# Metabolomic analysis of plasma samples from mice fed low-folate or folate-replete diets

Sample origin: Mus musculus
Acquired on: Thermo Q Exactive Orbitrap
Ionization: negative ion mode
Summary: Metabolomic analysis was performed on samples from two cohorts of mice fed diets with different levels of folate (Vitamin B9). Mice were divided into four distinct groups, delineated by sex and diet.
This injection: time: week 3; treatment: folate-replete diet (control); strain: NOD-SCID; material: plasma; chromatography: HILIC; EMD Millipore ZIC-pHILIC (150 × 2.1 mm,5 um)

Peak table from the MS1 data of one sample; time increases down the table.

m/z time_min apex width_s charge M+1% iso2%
200.944 11.07 7.7e4 54 - - -
456.847 11.07 7.6e4 30 - - -
252.974 11.07 5.9e4 14 - - -
314.113 11.07 4.1e4 12 - - -
436.865 11.07 3.4e4 36 - - -
336.888 11.09 2.5e5 33 - - -
358.888 11.09 1.2e5 32 - - -
220.900 11.09 9.2e4 32 - - -
238.911 11.09 6.5e4 37 - - -
308.099 11.09 4.2e4 8 - - -
516.814 11.09 3.2e4 25 - - -
236.988 11.11 3.7e5 23 - - -
105.019 11.11 3.1e5 42 - - -
189.005 11.11 5.9e4 13 - - -
460.835 11.11 3.7e4 37 - - -
470.920 11.11 3.3e4 13 - - -
314.966 11.13 3.8e5 18 - - -
392.943 11.13 1.1e5 17 - - -
313.970 11.13 8.3e4 18 - - -
197.013 11.13 7.7e4 19 - - -
356.899 11.13 6.7e4 43 - - -
352.862 11.13 5.1e4 31 - - -
340.877 11.13 5.1e4 33 - - -
418.855 11.13 4.1e4 33 - - -
391.947 11.13 3.8e4 12 - - -
424.050 11.15 1.4e5 13 - - -
235.992 11.15 8.9e4 18 - - -
299.094 11.15 5.9e4 10 - - -
335.158 11.17 1.4e5 12 - - -
316.877 11.17 7.6e4 31 - - -
428.017 11.17 4.0e4 43 - - -
470.835 11.17 3.3e4 10 - - -
390.869 11.19 3.1e5 15 1 20 -
421.067 11.19 2.7e5 15 1 14 -
276.896 11.19 1.7e5 44 - - -
338.888 11.19 1.4e5 42 - - -
175.947 11.19 1.4e5 31 - - -
396.855 11.19 1.0e5 34 - - -
486.857 11.19 5.6e4 18 1 48 -
450.838 11.19 4.7e4 43 - - -
176.951 11.19 4.5e4 20 - - -
263.162 11.19 4.1e4 8 - - -
315.966 11.19 3.9e4 15 - - -
427.111 11.19 3.3e4 8 - - -
294.881 11.21 2.9e5 36 - - -
258.992 11.21 1.6e5 17 - - -
253.924 11.21 1.4e5 35 1 23 -
405.129 11.21 1.1e5 10 - - -
260.910 11.21 1.0e5 61 - - -
254.921 11.21 8.4e4 42 - - -
372.972 11.21 8.2e4 30 - - -
293.136 11.21 7.1e4 12 - - -
294.906 11.21 6.8e4 26 - - -
380.870 11.21 5.7e4 36 - - -
468.846 11.21 5.6e4 12 - - -
295.881 11.21 3.8e4 38 - - -
307.152 11.23 3.8e5 12 1 14 -
372.859 11.23 2.0e5 15 1 28 -
313.891 11.23 2.0e5 32 - - -
235.914 11.23 1.7e5 37 1 11 -
408.880 11.23 1.6e5 14 1 24 13
432.825 11.23 3.5e4 14 - - -
504.868 11.23 3.5e4 25 - - -
94.984 11.23 3.3e4 51 - - -
236.911 11.25 1.1e5 37 - - -
187.109 11.25 8.7e4 12 - - -
260.893 11.25 7.2e4 36 - - -
230.997 11.25 6.0e4 13 - - -
426.891 11.25 5.3e4 35 - - -
416.865 11.27 5.5e4 21 - - -
217.036 11.27 4.8e4 12 - - -
135.024 11.27 4.6e4 13 - - -
337.891 11.27 4.1e4 36 - - -
111.020 11.27 3.4e4 98 - - -
348.913 11.29 8.6e4 36 - - -
176.944 11.29 7.0e4 23 - - -
439.098 11.29 6.3e4 10 - - -
136.950 11.29 5.8e4 84 - - -
270.935 11.29 3.3e4 33 - - -
261.008 11.31 2.4e5 13 1 11 -
328.938 11.31 2.1e5 11 - - -
203.104 11.31 6.7e4 11 - - -
289.116 11.31 6.3e4 10 - - -
75.009 11.33 1.6e5 29 - - -
390.954 11.33 8.9e4 12 - - -
232.131 11.33 6.0e4 19 - - -
261.026 11.33 4.7e4 12 - - -
135.071 11.33 3.4e4 14 - - -
466.944 11.35 3.2e5 14 1 21 -
310.989 11.35 2.9e5 15 - - -
423.023 11.35 1.8e5 7 1 15 -
228.997 11.35 1.6e5 12 - - -
316.982 11.35 8.5e4 17 - - -
465.948 11.35 8.1e4 13 - - -
309.993 11.35 7.5e4 15 - - -
346.949 11.35 7.0e4 12 - - -
406.915 11.35 6.9e4 11 - - -
544.921 11.35 6.6e4 17 - - -
238.008 11.35 4.0e4 18 - - -
152.987 11.37 3.4e5 10 - - -
239.004 11.37 1.6e5 15 - - -
348.956 11.37 6.5e4 10 - - -
157.012 11.37 6.4e4 12 - - -
278.921 11.37 4.9e4 54 - - -
422.027 11.37 4.9e4 7 - - -
387.970 11.39 1.8e5 12 - - -
326.974 11.39 4.2e4 10 - - -
317.100 11.39 4.1e4 14 - - -
158.944 11.41 9.0e4 69 - - -
389.968 11.41 8.2e4 17 - - -
403.148 11.41 6.5e4 11 - - -
104.035 11.41 5.8e4 11 - - -
286.014 11.41 5.5e4 71 - - -
182.997 11.43 1.4e5 14 - - -
189.052 11.43 8.8e4 12 - - -
74.025 11.43 3.6e4 54 - - -
356.100 11.43 3.4e4 7 - - -
176.020 11.45 9.4e4 11 - - -
225.008 11.45 7.7e4 12 - - -
241.980 11.45 6.2e4 11 - - -
298.878 11.45 5.4e4 30 - - -
289.105 11.45 4.3e4 12 - - -
124.008 11.47 1.0e5 12 - - -
256.896 11.47 5.6e4 64 - - -
360.870 11.47 4.9e4 63 - - -
195.993 11.47 4.2e4 10 - - -
262.963 11.47 3.8e4 12 - - -
176.943 11.49 5.7e4 31 - - -
219.136 11.49 5.5e4 12 - - -
192.920 11.49 4.5e4 70 - - -
152.003 11.49 3.6e4 12 - - -
259.023 11.51 3.6e5 11 - - -
201.136 11.51 8.3e4 15 - - -
213.008 11.51 5.6e4 18 - - -
337.001 11.51 4.1e4 8 - - -
306.077 11.53 8.8e4 19 - - -
175.036 11.53 5.3e4 11 - - -
567.026 11.53 4.5e4 12 - - -
194.906 11.54 1.5e5 69 - - -
523.058 11.54 9.7e4 11 1 18 -
132.030 11.54 8.7e4 11 - - -
545.041 11.54 7.9e4 12 - - -
304.062 11.54 6.4e4 12 - - -
272.884 11.54 4.4e4 37 - - -
217.072 11.54 4.0e4 67 - - -
485.995 11.54 3.9e4 13 - - -
272.089 11.54 3.4e4 11 - - -
447.064 11.56 3.3e5 12 1 16 9
432.092 11.56 1.4e5 11 - - -
469.046 11.56 1.2e5 12 - - -
246.062 11.56 6.2e4 13 - - -
158.083 11.56 3.6e4 11 - - -
314.889 11.58 8.4e4 38 - - -
450.067 11.58 5.7e4 10 - - -
589.006 11.58 4.8e4 10 - - -
463.038 11.58 3.2e4 6 - - -
303.084 11.60 3.3e5 11 1 12 -
184.986 11.60 1.7e5 20 - - -
285.073 11.60 1.5e5 10 - - -
154.063 11.60 1.0e5 66 - - -
554.138 11.60 8.9e4 12 1 25 -
238.109 11.60 7.7e4 54 - - -
203.057 11.60 6.0e4 20 - - -
226.942 11.60 3.8e4 12 - - -
885.556 11.62 1.1e5 64 1 53 -
367.029 11.62 6.1e4 11 - - -
275.089 11.64 2.5e5 8 1 19 -
213.985 11.64 1.7e5 11 - - -
90.019 11.64 1.0e5 23 - - -
310.903 11.64 7.5e4 20 - - -
339.034 11.64 6.6e4 10 - - -
302.148 11.66 3.0e5 11 1 11 -
125.900 11.66 1.4e5 54 - - -
390.042 11.66 1.2e5 12 - - -
136.863 11.66 7.2e4 74 - - -
412.024 11.66 4.3e4 11 - - -
396.866 11.68 7.2e4 20 - - -
474.844 11.68 5.0e4 14 - - -
324.130 11.68 4.4e4 7 - - -
187.098 11.68 3.3e4 61 - - -
411.091 11.68 3.2e4 44 - - -
296.123 11.70 8.3e4 10 - - -
286.913 11.70 4.7e4 37 - - -
372.119 11.70 4.1e4 8 - - -
414.877 11.70 4.0e4 21 - - -
271.058 11.72 6.2e4 11 - - -
134.865 11.74 1.6e5 71 - - -
118.999 11.74 1.2e5 12 - - -
209.031 11.74 7.2e4 13 - - -
210.932 11.74 4.5e4 42 - - -
289.068 11.76 9.6e4 10 - - -
224.916 11.76 9.0e4 60 - - -
238.128 11.76 3.6e4 63 - - -
251.987 11.78 3.5e5 12 - - -
329.965 11.78 1.6e5 12 - - -
408.938 11.80 2.3e5 12 - - -
170.992 11.80 8.7e4 11 - - -
268.968 11.80 6.3e4 10 - - -
103.004 11.80 5.7e4 11 - - -
236.922 11.80 5.2e4 55 - - -
